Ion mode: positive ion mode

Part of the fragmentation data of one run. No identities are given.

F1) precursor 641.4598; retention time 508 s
# faint (up to 15%)
282.2769 639.4746 117.0923 385.3301 638.4392 483.3604 389.2514 249.1457 103.0734 623.4985 109.1004 141.9518 531.3769 533.3550 241.2751 312.2781 363.2864 95.0839 148.1178 383.3444 621.8861
# intense (over 50%)
641.4583

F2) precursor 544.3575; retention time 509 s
# faint (up to 15%)
115.0754 151.1115 227.2027 171.1402 121.0510 141.1600 523.5806 81.0710 329.9581 494.7677 108.0859 542.3932 183.2103 226.8730 247.8265 371.2419 542.2990 176.7854 284.1951
# moderate (15 to 50%)
542.5098 121.1012
# intense (over 50%)
544.3616

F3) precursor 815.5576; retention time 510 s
# faint (up to 15%)
813.5873 813.5593 811.6025 87.0426 373.2267 811.5294 811.7999 799.5883 621.4197 812.6153 227.1253 735.5363 813.0789 130.0671 812.5554 719.8032 809.5569 229.1460 333.2059 649.4788 757.5134
# intense (over 50%)
815.5611

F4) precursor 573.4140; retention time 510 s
# faint (up to 15%)
319.1920 570.4385 570.3633 318.1736 227.1950 125.0722 185.1153 315.1538 297.2501 338.2025 571.0372 158.9658 161.1318 318.1425 99.0784 165.0837 200.1948 249.2143
# moderate (15 to 50%)
571.3990
# intense (over 50%)
573.4097 317.1742 571.4478

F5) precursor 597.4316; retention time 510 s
# faint (up to 15%)
595.4597 280.2633 282.2806 580.5471 133.1016 231.2094 296.2638 323.3081 325.3180 97.1055 262.8418 357.3087 578.5404 83.0826 93.0757 265.1374 307.1874 321.3465 87.0634 109.1051 579.4294
# intense (over 50%)
597.4329

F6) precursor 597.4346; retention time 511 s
# faint (up to 15%)
282.2789 594.4876 579.5503 580.5560 343.3312 280.2637 215.1408 595.4244 283.2745 188.1344 595.3792 317.1664 561.5305 595.5458 595.5104 407.3649 343.1818 215.1679 404.7831 566.3643 321.1718
# intense (over 50%)
597.4337

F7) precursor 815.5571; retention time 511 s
# faint (up to 15%)
813.5958 812.5804 812.5325 175.1283 811.6062 389.2533 814.0365 813.3912 575.4224 813.6688 795.5386 262.1908 445.2436 463.2648 99.0849 505.3521 258.1483 559.8347 663.4254 737.1522 284.2647
# intense (over 50%)
815.5585

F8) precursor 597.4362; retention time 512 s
# faint (up to 15%)
317.1745 579.5524 595.4979 282.2741 170.1199 95.0828 281.2691 560.4695 327.3166 200.1206 326.2999 381.3232 207.0670 318.1793 292.1589 293.1729 575.3580 595.5510 243.2069 113.0715 283.3044
# intense (over 50%)
597.4354

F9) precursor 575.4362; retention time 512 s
# faint (up to 15%)
572.4799 318.1770 281.3055 320.1909 166.1306 204.1525 175.1334 447.3235 117.0882 329.2231 572.5302 262.2527 183.0215 159.0941 275.1689 321.1956 535.3624 555.3792
# moderate (15 to 50%)
319.1881
# intense (over 50%)
573.4113 317.1711 575.4310

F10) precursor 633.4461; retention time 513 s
# faint (up to 15%)
211.0943 368.3324 630.4410 282.2823 329.2203 630.4897 190.9024 171.1288 630.7733 631.9008 463.2957 321.2291 327.2859 430.3802 531.3668 623.9247 630.5797 135.0865 284.8090 506.9992
# moderate (15 to 50%)
631.4495
# intense (over 50%)
633.4516

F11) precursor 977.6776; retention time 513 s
# faint (up to 15%)
975.6359 973.6470 975.6859 973.7027 227.1998 974.6299 806.5591 973.4493 291.2268 889.1057 163.0729 573.4049 933.5477 440.4225 499.3809 574.4151 585.4154 186.1207 809.5516 149.1290 135.1152
# intense (over 50%)
977.6685

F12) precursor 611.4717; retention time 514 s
# faint (up to 15%)
609.4167 217.1534 163.1504 608.4568 177.1649 593.5003 608.3908 371.2331 412.3665 563.3672 175.1441 425.3622 365.3151 189.1080 149.1250 313.2952 89.0606 199.0812
# moderate (15 to 50%)
424.3672 611.4660 609.4694
# intense (over 50%)
423.3621

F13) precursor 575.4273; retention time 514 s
# faint (up to 15%)
282.2810 318.1770 143.1067 394.7531 133.0852 572.8676 297.2884 281.2984 573.8810 133.1105 128.0613 351.2324 179.1061 557.4690 95.0834 387.2362 571.4730
# moderate (15 to 50%)
319.1898 572.4599
# intense (over 50%)
573.4117 575.4332 317.1725

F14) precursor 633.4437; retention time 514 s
# faint (up to 15%)
329.2265 631.4221 521.3336 630.4891 631.5469 521.3026 409.2019 211.0964 135.1168 185.1319 438.7737 346.2050 630.4360 218.1143 199.1278 467.3434 310.3224 233.1693 266.1689 630.0726
# moderate (15 to 50%)
631.4551
# intense (over 50%)
633.4454

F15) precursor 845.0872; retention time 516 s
# faint (up to 15%)
195.1535 117.0938 842.4429 157.1203 681.4822 231.1601 842.1071 842.5828 181.1051 763.4916 265.1476 97.0685 161.0603 744.6605 843.1321 175.1232
# moderate (15 to 50%)
843.5789 843.5446 841.5779 842.6285 841.6243
# intense (over 50%)
845.0844

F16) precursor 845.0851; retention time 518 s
# faint (up to 15%)
843.5684 843.1053 842.6100 226.1702 273.1953 842.0920 255.1886 842.5306 843.4370 721.5205 673.4557 360.7533 515.3425 835.0753 841.2366 159.1194 487.3326 285.0073 333.1476 339.2252
# moderate (15 to 50%)
841.6104
# intense (over 50%)
845.0812

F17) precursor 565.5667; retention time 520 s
# faint (up to 15%)
299.3125 309.3236 322.2477 81.0706 273.7044 282.1960 563.8481 562.4422 563.3818
# moderate (15 to 50%)
563.5700 563.4316 562.5720 283.2801 311.3130 267.1756 130.0992 282.3085 555.6121
# intense (over 50%)
565.5695 282.2796 310.3115 281.2976

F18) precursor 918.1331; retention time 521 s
# faint (up to 15%)
204.1531 204.1751 679.4536 377.2380 677.9767 914.6434 563.3928 915.5762 909.9772 249.1878 511.3203 914.5710 830.0612 133.0983 191.1044 601.3907 676.9559 751.4958 115.0724 360.7617
# moderate (15 to 50%)
915.6486
# intense (over 50%)
918.1243

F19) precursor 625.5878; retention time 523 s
# faint (up to 15%)
540.0055 624.0325 477.9910 331.9545 558.0156 245.9355 393.9706 289.9430 475.9909 455.9863 247.9322 269.9373 287.9478
# moderate (15 to 50%)
623.0320
# intense (over 50%)
622.0293

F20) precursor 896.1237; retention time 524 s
# faint (up to 15%)
267.1797 894.1329 891.6252 215.0929 390.3039 604.4120 845.5745 350.2655 133.0866 453.3161 879.4860 262.1971 408.3633 281.1925 663.9244 882.8408 102.0998 143.0818
# moderate (15 to 50%)
893.6374 894.6010 117.0927
# intense (over 50%)
896.1185

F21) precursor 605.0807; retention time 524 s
# moderate (15 to 50%)
602.5988 602.4595 478.3045 175.1336 137.0968 177.0540 603.0695 185.0908 207.1360 249.1508 130.0540 310.3105 461.3383 532.6768 88.0753 511.7708 115.0812 215.1443 389.2461 480.3217
# intense (over 50%)
605.0772 603.4304

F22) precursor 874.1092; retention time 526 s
# faint (up to 15%)
291.2162 233.1734 190.9110 447.2896 83.0873 101.0915 543.0701 543.3541 869.6416 521.4028 253.1914 705.4805 617.3325 862.0801 91.0616 684.1581 792.7532 857.6927
# moderate (15 to 50%)
871.6215 870.6501 872.5879
# intense (over 50%)
874.1051

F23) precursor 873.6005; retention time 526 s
# faint (up to 15%)
233.1785 175.1299 757.5853 869.6025 872.0887 311.2040 690.2415 818.2211 101.0963 429.2911 870.6154 473.3254 197.1351 537.3323 731.5181 331.2540 381.3005 342.2371 869.6473 262.0386
# moderate (15 to 50%)
871.6309
# intense (over 50%)
873.6027

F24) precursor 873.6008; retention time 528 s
# faint (up to 15%)
393.2220 869.6336 871.6273 870.6007 283.6958 331.2258 262.2116 505.3400 175.1539 215.1447 871.1286 166.1311 870.0262 871.1777 99.0791 869.7418 201.8043 592.4008 733.5276 250.1467 579.3272
# intense (over 50%)
873.6002

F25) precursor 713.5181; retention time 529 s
# faint (up to 15%)
711.5314 711.4827 117.0920 513.3342 175.1277 253.1536 108.0889 549.3902 704.4518 363.2566 710.5141 449.2534 284.8153 457.2733 305.8705 267.1709 483.2224 711.3430 711.8000 397.2618 679.4329
# intense (over 50%)
713.5176

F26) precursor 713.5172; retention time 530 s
# faint (up to 15%)
711.4991 233.1902 166.1270 711.5898 99.0453 175.1324 418.3383 581.4232 118.0928 399.3195 117.0901 711.7948 171.0441 527.3755 243.1460 298.0024 469.3587 554.8686 83.0881 627.7412 630.0399
# intense (over 50%)
713.5139

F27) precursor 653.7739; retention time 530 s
# moderate (15 to 50%)
411.3674 650.5045 173.0735 117.0862 87.0448 636.8323 651.6255 639.4689 208.1345 626.6794 310.3170 133.0786 205.0764 89.0611 286.9990 347.3335 549.2571 637.3934 108.0857
# intense (over 50%)
653.7709 401.2256 651.4705

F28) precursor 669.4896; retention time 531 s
# faint (up to 15%)
667.4954 667.4279 411.3534 87.0546 101.0619 95.0851 260.1895 666.5209 177.0978 198.1924 240.1103 266.1779 177.1189 184.0779 117.0912 351.3078 667.5975 118.0914 224.1736 667.3254 137.1055
# intense (over 50%)
669.4920

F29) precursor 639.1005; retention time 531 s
# faint (up to 15%)
100.0850 265.1600 636.3760 99.0783
# moderate (15 to 50%)
117.0919 637.4617 637.5065 215.1561 282.2877 475.8692 635.4709 313.1965 371.2385 159.1163 506.3338 411.3586 625.7370 137.1199 636.4578 235.2036 637.3367
# intense (over 50%)
639.1030

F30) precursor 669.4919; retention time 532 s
# faint (up to 15%)
667.4974 667.4348 666.4416 233.1721 108.0863 666.1302 166.1285 156.1156 349.1437 397.2235 381.2587 245.1431 135.0816 628.6522 403.2363 125.0938 389.2596 666.9452 409.3405 151.0916 199.0849
# intense (over 50%)
669.4896

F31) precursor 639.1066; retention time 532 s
# faint (up to 15%)
636.4548 463.2928 147.1269 99.0795 309.1654 341.1530 569.2623 178.1219 237.1818 354.2751 137.1052 311.1482 476.0659 637.3839 108.0860 183.2153 204.1581 315.2324
# moderate (15 to 50%)
637.4632 635.4896 267.8469
# intense (over 50%)
639.0998

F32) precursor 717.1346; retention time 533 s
# faint (up to 15%)
283.2702 373.7458 714.7567 341.0964 702.4752 97.0630 243.1513 329.1927 149.1353 331.1796 363.1924 679.5437 305.2512 443.3394 185.8901 197.1173
# moderate (15 to 50%)
715.4592 423.3722
# intense (over 50%)
714.5185 713.5258 717.1447 715.5329

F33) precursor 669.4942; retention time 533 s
# faint (up to 15%)
108.0850 667.4999 233.1700 667.4390 666.5513 666.4667 199.1466 666.4305 227.2083 505.3633 667.6057 385.2402 554.3216 438.2936 542.6802 291.2117 411.2167 608.8647 447.3081 526.8639 473.7602
# intense (over 50%)
669.4915

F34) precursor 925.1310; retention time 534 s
# faint (up to 15%)
922.6360 291.2200 923.1656 108.0943 141.1617 173.1331 438.8196 923.0370 340.2223 462.8178 331.2418 517.3538 875.5681 542.4207 907.5953 97.0763 588.5595 224.1671 837.5750
# moderate (15 to 50%)
233.1743
# intense (over 50%)
925.1392 922.0132

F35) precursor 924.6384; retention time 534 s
# faint (up to 15%)
235.1548 677.9905 288.0004 500.3660 901.8309 275.1775 325.1546 579.4445
# moderate (15 to 50%)
921.6801 922.9934 893.4101 215.1448 108.0928 325.3195 815.1549 920.6488 159.1153 373.9473 921.9485 922.1423
# intense (over 50%)
924.6435 922.0286

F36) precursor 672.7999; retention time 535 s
# faint (up to 15%)
653.4839 582.8721 108.1360 670.4028 157.1219 571.4761 257.8401 416.3285 629.4954 395.2579 81.0293 213.2216 287.2283 669.9226 671.0043 670.9609 259.2406 427.7957 435.3057 503.2908
# intense (over 50%)
669.4889 670.4860

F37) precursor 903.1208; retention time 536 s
# faint (up to 15%)
900.7072 447.2815 679.3183 410.1500 807.2768 135.1010 262.1933 795.5842 206.1338 900.6469 899.5856 284.2127 327.1927 419.1301 101.0962 118.0953 505.8162 741.5052 639.4653 83.0880
# moderate (15 to 50%)
899.6647
# intense (over 50%)
903.1237

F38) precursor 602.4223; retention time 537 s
# faint (up to 15%)
599.4616 438.7956 599.4240 387.2379 117.0860 282.8245 496.3358 231.1762 436.2769 421.2379 277.1364 526.3722 233.1720 320.2349 538.2582 555.2523
# moderate (15 to 50%)
317.1674 247.8263 412.3619 157.1073 331.2290
# intense (over 50%)
411.3573

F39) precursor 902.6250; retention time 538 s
# faint (up to 15%)
416.3232 900.6478 899.6812 291.2164 166.1344 809.2068 233.1654 624.4061 775.6458 559.3952 224.1796 175.1471 263.0867 111.0854 511.3901 173.1191 296.2120 406.1285 245.2134 248.1441
# moderate (15 to 50%)
899.6431
# intense (over 50%)
902.6194

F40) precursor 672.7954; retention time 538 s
# faint (up to 15%)
123.0402 670.5425 127.1047 617.3920
# moderate (15 to 50%)
175.1288 585.4592 670.4685 554.4781 290.1965 571.3993 189.1144 267.1612 166.1285 389.2452 495.3463 186.1212 560.0343 429.2542 157.1054 185.8873 302.2135
# intense (over 50%)
669.4938

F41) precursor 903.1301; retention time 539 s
# faint (up to 15%)
900.6450 445.2734 390.2539 899.1362 175.1329 901.1012 899.6211 368.2474 432.3127 730.5237 900.2870 214.1250 331.2166 419.2404 607.4037 757.5245 825.0469 199.0913 621.4401 885.6636
# moderate (15 to 50%)
901.6182
# intense (over 50%)
903.1206

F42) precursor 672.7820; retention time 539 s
# moderate (15 to 50%)
669.4774 361.2817 279.8575 264.8724 88.0488 137.0971 656.5190 617.4752 281.1654 145.1123 199.1416 394.2537 117.0724 446.2923 99.0406 245.1611 179.0971 321.2526 451.3575 260.1862
# intense (over 50%)
672.7839 669.5288

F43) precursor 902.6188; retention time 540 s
# faint (up to 15%)
117.0900 900.5969 900.1047 621.4205 900.6523 225.0659 175.1377 899.6215 899.6647 126.1041 844.2260 898.6500 251.0981 119.0949 515.3489 897.7374 323.2228 166.1261 313.0280 860.5576 184.0758
# intense (over 50%)
902.6241

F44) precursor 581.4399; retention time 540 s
# faint (up to 15%)
579.5747 121.1038 282.2744 99.1115 564.5566 433.6993 135.0809 219.1658 89.0599 283.2947 399.3755 174.1408 316.9866 406.0069 219.2290 465.6660 306.2306 578.5269 191.1391 286.2346 579.3910
# intense (over 50%)
581.4418

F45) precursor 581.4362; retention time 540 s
# faint (up to 15%)
579.3934 579.5515 379.1897 281.2944 202.1720 526.8234 296.2681 382.2505 339.7375 564.4660 415.2735 563.5223 83.0835 387.0851 578.4950 179.1224 283.2846 300.1688 301.2170 117.0956 213.1672
# intense (over 50%)
581.4376

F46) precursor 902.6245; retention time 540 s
# faint (up to 15%)
900.1439 900.6389 449.3099 898.5876 440.1237 858.0249 165.9090 353.2585 372.2442 239.1527 389.7682 898.6728 899.6013 476.2021 537.1059 893.9615 898.7363 101.0952 355.0272 283.2584 795.5038
# intense (over 50%)
902.6213

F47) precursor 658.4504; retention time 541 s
# faint (up to 15%)
233.1739 655.9540 99.0899 351.9115 355.2879 655.4341 656.4477 655.0090 656.7736 196.1275 206.1573 380.7442 195.1492 211.1471
# moderate (15 to 50%)
403.2483 401.2278 655.5089 117.0917 655.4643 293.1873 656.3362
# intense (over 50%)
658.4474

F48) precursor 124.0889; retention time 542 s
# faint (up to 15%)
97.0780 82.0519 83.0592
# intense (over 50%)
124.0862

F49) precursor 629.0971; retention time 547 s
# faint (up to 15%)
627.5043 626.0430 627.4785 124.0877 177.1599 175.1318 626.7426 155.0999 245.1545 627.3874 467.2830 626.4037 287.8668 625.3437 166.1239 290.1709 224.1624
# moderate (15 to 50%)
108.0851 117.0907 190.8995 626.4894
# intense (over 50%)
629.0966

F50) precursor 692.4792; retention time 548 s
# moderate (15 to 50%)
291.2207 230.1511 337.2439 576.4053 689.8401 108.0864 262.1887 395.3674 689.5009 321.1342 342.2218 532.3407 111.1177
# intense (over 50%)
177.1131 673.4492 690.4755 87.0440 311.1962 318.2341 190.9114 197.1069 467.2908

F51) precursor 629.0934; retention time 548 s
# faint (up to 15%)
627.5045 191.9021 117.0881 253.8675 99.0797 137.1049 240.8334 627.1781 215.1440 247.1303 362.3797 157.0982 259.8539 505.3639 507.2432 545.3547 195.1454 216.1421 374.2449 315.1860
# moderate (15 to 50%)
190.9006
# intense (over 50%)
629.0902

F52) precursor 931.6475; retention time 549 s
# faint (up to 15%)
929.6755 530.4283 117.1033 905.6171 927.6891 929.2728 215.1483 108.0858 859.0792 99.0804 454.8383 87.0445 767.2962 795.5602 927.6069 625.2905 837.5723 175.1457 337.2720 345.0141 514.8688
# intense (over 50%)
931.6407

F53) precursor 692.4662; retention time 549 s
# faint (up to 15%)
166.1276 431.2894 689.5065 99.0796 117.0914 137.1090 398.3501 177.1140 130.0980 690.8007 89.0592 688.8872 215.1461 266.1765 415.3042 482.3127 688.9914 108.0859 170.1308 253.9092
# moderate (15 to 50%)
190.9016
# intense (over 50%)
692.4638

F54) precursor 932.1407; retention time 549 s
# faint (up to 15%)
929.1450 852.0787 616.1195 334.1886 145.0762 175.1292 176.1375 888.9336 363.1897 573.1345 659.7100 914.5164 282.2798 515.3770 645.3990 761.0358 868.4089 928.6719
# moderate (15 to 50%)
929.6585 930.1778 349.1990
# intense (over 50%)
932.1454

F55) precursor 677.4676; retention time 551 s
# moderate (15 to 50%)
391.2317 674.1277 675.5699 273.1949 675.6183 158.0864 348.1610 506.3604 628.7615 123.0780 133.0803 155.0731 215.1481
# intense (over 50%)
674.9701 117.0894 675.3679 175.1256 285.8669 624.0910 675.6525 485.3362 186.1252

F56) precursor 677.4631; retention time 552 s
# faint (up to 15%)
175.1283 674.6304 675.4852 215.1485 115.0801 674.5886 181.1324 184.8832 161.1244 297.7048 131.0839 283.2240 133.9662 675.5939 108.0799 255.1810 195.8043 674.5670 675.0283 675.8038
# moderate (15 to 50%)
675.5123
# intense (over 50%)
677.4550

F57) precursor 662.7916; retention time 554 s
# moderate (15 to 50%)
244.1643 389.3133 101.0965 306.2098 247.8291 253.8493 585.7058 558.6030
# intense (over 50%)
409.2659 659.4778 115.0744 108.0865 99.0813 175.1290 403.2345 660.4473 389.2526 195.8047 186.1226 660.2941 284.8171 375.2130

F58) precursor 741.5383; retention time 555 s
# intense (over 50%)
739.6053 175.1336 108.0828 679.4618 486.2878 296.8452 738.9973 739.4261 243.1505 381.7416 739.5461 364.2509 738.5302 153.0963 173.0777 292.8784 705.6985 215.1706 253.1650 382.7635 99.0770 355.2841

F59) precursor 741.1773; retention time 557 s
# moderate (15 to 50%)
729.1255 344.9040 739.5567 247.8315 268.9005 309.1721 739.1613 117.0953 737.6368 135.0869 274.2184
# intense (over 50%)
738.7529 738.9891 309.2223 738.4634 737.4406 739.4857 599.4344 186.1262 459.2326 687.1111 415.9422

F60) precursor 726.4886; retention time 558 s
# faint (up to 15%)
115.0767 117.0911 724.5833 686.4500 685.4435 137.1082 233.1805 215.1499 283.2624 669.0881 723.5938 159.1211 473.2987 667.4091 253.1584 386.7903 389.2578 454.3187 135.1150 195.1506 297.7037
# intense (over 50%)
726.4928

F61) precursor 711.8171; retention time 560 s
# faint (up to 15%)
427.2632 648.5052 709.8460 347.2019 117.0954 166.1228 426.2907 436.8015 542.3463 708.5322 155.1020 591.8846 190.1389 101.0965 368.2289 583.8758 695.1049 80.9486 337.2236
# moderate (15 to 50%)
709.5593 709.5041
# intense (over 50%)
711.8141

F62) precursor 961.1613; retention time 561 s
# faint (up to 15%)
859.1105 79.0630 483.2950 854.5762 209.0750 793.0377 221.1172 819.1778 816.0457 957.6188 874.6154 101.0961 669.5792 352.2459 649.5081 786.5654 704.2648 437.2083 668.0710 881.5684 281.1852
# intense (over 50%)
961.1727

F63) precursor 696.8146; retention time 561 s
# moderate (15 to 50%)
113.0730 254.1817 505.3664 192.9028 224.1706 654.5140 597.0448 108.0899
# intense (over 50%)
190.9035 694.4880 441.3165 463.2961 117.0917 206.1560 257.8296 344.3203 521.3251 411.2549 489.3406 219.1564 630.5562 441.2827
